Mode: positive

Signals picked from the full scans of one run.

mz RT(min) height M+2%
594.791 3.56 5.7e1 -
127.075 3.56 5.1e1 -
743.192 3.56 4.8e1 -
363.099 3.56 4.3e1 -
702.192 3.56 4.2e1 -
262.109 3.56 2.8e1 -
342.175 3.56 2.6e1 -
263.124 3.56 2.3e1 -
279.133 3.57 8.0e1 -
117.091 3.57 5.1e1 -
295.119 3.59 5.5e1 -
130.962 3.59 3.6e1 -
227.085 3.59 2.9e1 -
147.037 3.59 2.5e1 -
111.018 3.59 2.2e1 -
1214.190 3.61 6.2e1 -
1741.390 3.61 5.8e1 -
564.133 3.61 5.2e1 -
635.068 3.61 4.3e1 -
634.047 3.61 4.1e1 -
1273.199 3.61 3.3e1 -
695.072 3.61 3.1e1 -
645.115 3.61 2.6e1 -
607.588 3.62 6.1e1 -
427.151 3.63 4.5e1 -
629.111 3.63 1.8e1 -
436.170 3.64 8.3e1 -
727.197 3.67 8.0e1 -
128.950 3.67 3.8e1 -
565.160 3.67 1.9e1 -
293.109 3.68 7.3e1 -
467.106 3.69 4.2e1 -
186.952 3.69 3.3e1 -
368.102 3.69 1.5e1 -
147.044 3.70 5.7e1 -
111.015 3.70 2.7e1 -
616.247 3.70 3.5e1 -
263.135 3.70 3.0e1 -
606.303 3.75 1.6e1 -
130.965 3.76 4.7e1 -
667.828 3.76 3.5e1 -
409.177 3.77 4.3e1 -
452.165 3.78 7.1e1 -
406.158 3.79 6.5e1 -
619.098 3.79 4.3e1 -
597.138 3.80 7.7e1 -
1796.285 3.80 3.8e1 -
1212.171 3.80 2.3e1 -
605.112 3.80 1.9e1 -
585.139 3.81 8.4e1 -
1183.245 3.81 6.4e1 -
585.306 3.81 4.4e1 -
1794.316 3.81 4.2e1 -
338.541 3.81 2.6e1 -
607.098 3.81 1.7e1 -
610.096 3.81 1.6e1 -
608.094 3.81 8.5e1 -
1184.265 3.81 3.6e1 -
724.055 3.81 2.6e1 -
924.624 3.81 1.8e1 -
318.198 3.82 2.3e1 -
683.058 3.82 2.0e1 -
680.057 3.84 5.2e1 -
473.246 3.85 3.7e1 -
608.597 3.86 4.1e1 -
111.019 3.86 2.1e1 -
351.156 3.86 1.9e1 -
634.046 3.86 8.4e1 -
1743.401 3.86 2.9e1 -
339.544 3.86 2.0e1 -
1199.196 3.87 5.3e1 -
288.186 3.87 2.7e1 -
207.135 3.88 5.3e1 -
600.102 3.88 4.8e1 -
189.124 3.88 2.8e1 -
440.100 3.88 2.7e1 -
587.133 3.89 7.3e1 -
1184.227 3.89 3.5e1 -
1747.352 3.89 2.2e1 -
1130.287 3.90 7.7e1 -
592.104 3.90 4.4e1 -
215.071 3.91 2.5e1 -
593.116 3.91 2.1e1 -
723.077 3.92 6.0e1 -
385.119 3.92 6.3e1 -
613.943 3.92 6.2e1 -
450.111 3.92 5.5e1 -
627.150 3.92 4.6e1 -
1175.290 3.92 3.1e1 -
609.126 3.94 7.9e1 -
649.105 3.94 3.4e1 -
153.123 3.97 2.0e1 -
640.257 3.97 5.9e1 -
758.220 3.97 3.9e1 -
729.198 3.98 3.4e1 -
177.052 3.98 2.1e1 -
128.951 3.99 3.5e1 -
141.956 3.99 2.9e1 -
147.045 3.99 1.5e1 -
111.014 4.00 2.2e1 -
635.278 4.00 2.1e1 -
111.982 4.00 1.5e1 -
435.967 4.01 6.4e1 -
431.991 4.01 5.7e1 -
1062.049 4.01 2.3e1 -
209.151 4.03 5.1e1 -
128.947 4.03 3.3e1 -
263.133 4.03 3.2e1 -
272.106 4.04 8.1e1 -
955.101 4.04 3.8e1 -
620.056 4.05 2.1e1 -
1746.320 4.06 7.5e1 70
618.060 4.06 7.0e1 -
452.220 4.06 5.6e1 -
592.609 4.06 3.7e1 -
592.099 4.07 5.9e1 -
1715.402 4.07 3.5e1 -
592.595 4.07 1.9e1 -
1750.347 4.08 3.6e1 -
954.113 4.08 1.5e1 -
437.986 4.10 7.8e1 -
434.008 4.10 6.2e1 -
581.139 4.10 4.7e1 -
596.143 4.11 1.5e1 -
610.253 4.12 7.4e1 -
592.244 4.12 3.1e1 -
151.036 4.13 4.5e1 -
757.204 4.13 4.9e1 -
589.603 4.14 1.5e1 -
773.174 4.15 6.9e1 -
566.881 4.15 6.7e1 -
128.952 4.15 3.2e1 -
592.102 4.16 7.2e1 -
330.545 4.16 2.9e1 -
310.032 4.16 2.6e1 -
603.094 4.17 5.0e1 -
1748.341 4.17 3.2e1 -
584.103 4.17 2.9e1 -
957.124 4.17 2.4e1 -
331.542 4.17 1.5e1 -
664.064 4.18 6.7e1 20
593.113 4.18 5.3e1 -
591.591 4.18 4.3e1 -
571.131 4.18 2.1e1 -
186.953 4.18 2.0e1 -
564.178 4.19 2.7e1 -
463.208 4.19 2.3e1 -
933.098 4.19 1.6e1 -
181.045 4.19 7.0e1 -
1159.315 4.21 2.4e1 -
558.234 4.21 1.5e1 -
599.085 4.22 1.6e1 -
757.209 4.23 4.7e1 -
634.216 4.24 5.4e1 -
655.175 4.24 4.9e1 -
610.243 4.24 4.7e1 -
186.958 4.24 2.3e1 -
130.964 4.24 4.2e1 -
128.948 4.25 3.6e1 -
581.140 4.25 2.4e1 -
157.999 4.25 1.5e1 -
236.996 4.26 1.5e1 -
111.016 4.27 2.7e1 -
1212.287 4.29 5.7e1 -
1245.212 4.30 6.0e1 -
651.078 4.30 5.3e1 -
618.147 4.30 4.6e1 -
650.069 4.30 6.2e1 -
636.223 4.30 5.5e1 -
529.035 4.30 4.3e1 -
536.214 4.31 7.7e1 -
518.204 4.31 3.6e1 -
619.130 4.31 2.7e1 -
435.205 4.31 2.0e1 -
519.214 4.31 1.4e1 -
918.346 4.32 1.7e1 -
578.137 4.33 2.3e1 -
151.036 4.33 1.6e1 -
834.213 4.34 1.8e1 -
535.133 4.35 5.7e1 -
737.137 4.35 3.1e1 -
612.148 4.35 2.2e1 -
579.160 4.36 5.4e1 -
130.963 4.36 3.8e1 -
239.122 4.37 5.2e1 -
742.178 4.37 3.5e1 -
197.076 4.39 8.4e1 -
105.031 4.39 7.6e1 -
813.110 4.39 2.8e1 -
518.219 4.40 5.6e1 -
755.163 4.40 5.5e1 -
664.063 4.40 3.2e1 -
756.171 4.41 6.7e1 -
771.187 4.41 6.7e1 -
665.065 4.41 2.2e1 -
812.120 4.41 1.9e1 -
768.073 4.41 1.6e1 -
1543.378 4.41 6.7e1 -
1544.355 4.41 5.0e1 -
841.108 4.42 5.5e1 -
1411.346 4.43 8.2e1 -
801.160 4.43 5.9e1 -
820.194 4.43 4.4e1 -
840.101 4.43 4.3e1 -
1303.241 4.43 3.8e1 -
657.146 4.43 2.0e1 -
219.095 4.44 6.3e1 -
681.121 4.44 5.4e1 -
111.019 4.44 2.3e1 -
648.149 4.45 3.6e1 -
177.048 4.45 1.6e1 -
111.980 4.46 1.5e1 -
804.424 4.46 3.7e1 -
111.015 4.47 2.5e1 -
611.143 4.48 6.6e1 -
593.141 4.48 5.8e1 -
130.962 4.48 3.4e1 -
155.031 4.48 2.5e1 -
736.721 4.49 4.4e1 -
145.930 4.49 1.6e1 -
611.151 4.50 7.9e1 -
736.735 4.50 4.9e1 -
484.240 4.51 4.5e1 -
737.746 4.51 2.4e1 -
514.898 4.52 1.4e1 -
111.983 4.52 1.7e1 -
113.962 4.53 5.0e1 -
566.145 4.53 2.9e1 -
716.140 4.54 3.6e1 -
358.299 4.54 3.4e1 -
201.121 4.54 2.4e1 -
699.127 4.54 2.2e1 -
309.059 4.55 4.0e1 -
415.096 4.57 3.1e1 -
423.122 4.57 4.2e1 -
609.182 4.59 5.4e1 -
111.018 4.59 3.2e1 -
632.327 4.59 1.6e1 -
302.203 4.60 4.4e1 -
759.186 4.60 2.5e1 -
130.965 4.61 5.3e1 -
128.949 4.61 4.3e1 -
112.010 4.61 2.1e1 -
143.115 4.61 1.6e1 -
565.150 4.62 4.7e1 -
597.167 4.62 2.6e1 -
111.979 4.62 1.7e1 -
356.219 4.63 4.8e1 -
113.961 4.63 4.6e1 -
582.145 4.63 2.0e1 -
342.211 4.63 4.6e1 -
481.219 4.63 2.6e1 -
233.079 4.64 6.6e1 -
163.127 4.64 5.9e1 -
554.217 4.65 3.1e1 -
594.146 4.66 7.1e1 -
312.122 4.66 5.5e1 -
285.126 4.66 2.3e1 -
342.130 4.67 4.0e1 -
760.179 4.67 1.7e1 -
609.164 4.68 7.0e1 -
358.131 4.68 6.7e1 -
165.050 4.68 8.5e1 -
303.039 4.68 6.2e1 -
423.113 4.68 3.0e1 -
788.182 4.69 6.0e1 -
148.046 4.69 4.3e1 -
621.193 4.69 3.1e1 -
141.957 4.70 3.0e1 -
263.087 4.72 4.1e1 -
579.155 4.72 2.5e1 -
789.182 4.75 1.5e1 -
656.177 4.76 5.6e1 -
186.952 4.76 3.2e1 -
907.218 4.76 1.7e1 -
130.963 4.79 4.4e1 -
411.202 4.80 1.7e1 -
141.959 4.81 3.2e1 -
596.153 4.82 5.8e1 -
578.148 4.82 4.7e1 -
207.064 4.83 6.8e1 -
503.189 4.83 1.7e1 -
374.997 4.84 6.5e1 -
857.139 4.85 2.0e1 -
165.050 4.85 4.6e1 -
833.185 4.85 3.0e1 -
763.173 4.86 6.3e1 -
1571.396 4.87 7.1e1 56
800.182 4.87 4.1e1 -
813.164 4.87 3.5e1 -
565.141 4.87 3.5e1 -
796.132 4.87 2.1e1 -
1263.313 4.88 8.2e1 -
1511.381 4.88 6.4e1 -
1564.325 4.88 4.4e1 80
1543.392 4.88 4.1e1 -
797.108 4.88 2.5e1 -
1594.309 4.89 5.7e1 -
1264.335 4.89 5.5e1 -
648.067 4.89 3.5e1 -
211.128 4.89 3.3e1 -
797.653 4.90 3.6e1 -
413.054 4.90 2.7e1 -
597.161 4.90 1.5e1 -
810.146 4.91 2.4e1 -
301.068 4.93 7.7e1 -
463.113 4.93 4.5e1 -
141.955 4.93 2.8e1 -
510.114 4.93 2.6e1 -
302.067 4.93 1.7e1 -
663.800 4.93 1.4e1 -
225.070 4.95 8.4e1 -
433.065 4.95 7.5e1 -
111.014 4.95 3.8e1 -
186.950 4.95 2.5e1 -
804.179 4.95 1.8e1 -
514.137 4.96 1.5e1 -
516.151 4.96 6.7e1 -
579.161 4.97 6.9e1 -
186.955 4.97 4.2e1 -
273.166 4.97 2.1e1 -
355.115 4.98 7.3e1 -
495.125 4.98 4.8e1 -
182.187 4.99 5.5e1 -
591.191 5.00 1.8e1 -
596.161 5.01 4.8e1 -
495.130 5.01 3.8e1 -
673.192 5.01 2.7e1 -
510.227 5.02 5.6e1 -
207.097 5.02 3.4e1 -
578.152 5.03 7.4e1 -
515.176 5.03 5.5e1 -
650.222 5.03 1.5e1 -
569.303 5.04 6.8e1 -
493.113 5.04 5.2e1 -
113.964 5.04 4.3e1 -
534.192 5.04 2.7e1 -
540.210 5.05 3.2e1 -
657.176 5.05 1.8e1 -
115.959 5.05 1.5e1 -
331.072 5.06 5.5e1 -
734.112 5.06 2.2e1 -
113.961 5.07 5.2e1 -
112.016 5.07 1.4e1 -
141.954 5.07 3.2e1 -
689.197 5.09 3.9e1 -
599.120 5.09 3.1e1 -
559.138 5.10 3.4e1 -
463.152 5.11 3.6e1 -
479.108 5.11 2.5e1 -
442.217 5.12 5.7e1 -
127.033 5.12 2.5e1 -
103.034 5.12 1.4e1 -
307.099 5.12 6.1e1 -
127.038 5.12 2.6e1 -
145.041 5.12 2.0e1 -
351.066 5.13 6.5e1 -
110.017 5.13 1.8e1 -
787.186 5.14 6.5e1 -
551.167 5.14 4.2e1 -
744.184 5.14 3.8e1 -
763.176 5.14 3.5e1 -
111.983 5.15 1.8e1 -
141.957 5.16 3.0e1 -
112.016 5.16 2.0e1 -
771.691 5.17 1.8e1 -
799.154 5.17 5.9e1 -
793.171 5.17 2.6e1 -
656.192 5.18 1.6e1 -
655.176 5.19 5.5e1 -
336.181 5.19 4.4e1 -
110.014 5.19 1.7e1 -
520.191 5.20 1.9e1 -
357.127 5.23 4.8e1 -
112.011 5.23 1.9e1 -
786.708 5.23 1.4e1 -
105.033 5.23 4.3e1 -
393.182 5.23 4.2e1 -
451.136 5.23 2.4e1 -
209.148 5.24 6.3e1 -
263.964 5.24 4.4e1 -
778.246 5.24 3.0e1 -
123.042 5.24 2.7e1 -
401.151 5.25 5.5e1 -
550.232 5.25 3.8e1 -
1352.294 5.28 2.7e1 -
525.105 5.29 4.3e1 -
497.137 5.29 3.7e1 -
590.066 5.29 3.4e1 -
522.236 5.30 7.9e1 -
588.070 5.30 7.8e1 -
1241.374 5.30 3.7e1 -
1500.351 5.30 1.7e1 -
1007.235 5.31 6.6e1 -
1530.268 5.31 5.7e1 66
469.026 5.31 3.0e1 -
633.065 5.31 2.7e1 -
1033.261 5.31 2.4e1 -
1478.359 5.31 2.3e1 -
592.049 5.32 5.3e1 -
